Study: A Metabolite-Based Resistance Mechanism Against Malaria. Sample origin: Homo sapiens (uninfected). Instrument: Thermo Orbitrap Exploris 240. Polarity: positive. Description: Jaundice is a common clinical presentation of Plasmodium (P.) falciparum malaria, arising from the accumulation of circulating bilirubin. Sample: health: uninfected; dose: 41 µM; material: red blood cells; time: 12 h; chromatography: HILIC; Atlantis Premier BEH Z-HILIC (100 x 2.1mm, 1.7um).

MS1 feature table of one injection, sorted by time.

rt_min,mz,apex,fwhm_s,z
5.25,263.1680,4.5e5,24,1
5.25,173.1363,1.3e5,29,-
5.27,202.1437,2.4e5,22,-
5.27,204.1374,1.4e5,6,-
5.27,218.1385,5.2e4,23,-
5.28,60.0443,3.2e5,16,-
5.30,195.1226,4.7e5,12,-
5.30,111.0915,3.1e5,132,-
5.30,139.1226,1.1e5,4,-
5.30,122.0707,5.8e4,4,-
5.31,192.1228,5.7e5,81,-
5.31,159.1490,1.1e5,12,-
5.31,336.1697,7.2e4,15,-
5.31,242.0788,6.8e4,16,-
5.33,83.0602,2.6e5,113,-
5.33,374.3010,1.0e5,14,1
5.34,142.0861,1.1e5,16,-
5.36,204.1358,1.1e5,10,-
5.37,260.1061,8.1e4,11,-
5.39,188.1391,2.9e5,5,-
5.39,76.0392,2.4e5,26,-
5.39,139.1225,7.7e4,6,-
5.39,330.0880,7.4e4,13,-
5.41,182.0575,5.6e5,5,-
5.41,144.0976,2.6e5,4,-
5.41,132.0979,1.3e5,11,-
5.41,122.0710,1.0e5,9,-
5.41,69.0698,7.5e4,7,-
5.41,217.1544,7.0e4,17,-
5.41,243.2792,6.8e4,19,-
5.44,347.2172,2.4e5,10,-
5.47,188.1391,5.3e5,6,-
5.47,79.0211,2.6e5,8,-
5.50,260.1238,1.2e5,13,-
5.51,196.1330,7.3e4,30,-
5.51,84.0805,5.9e4,11,-
5.53,747.2703,2.4e5,22,-
5.54,319.1158,1.1e5,16,-
5.54,116.0817,6.1e4,13,-
5.56,87.0996,3.5e5,17,-
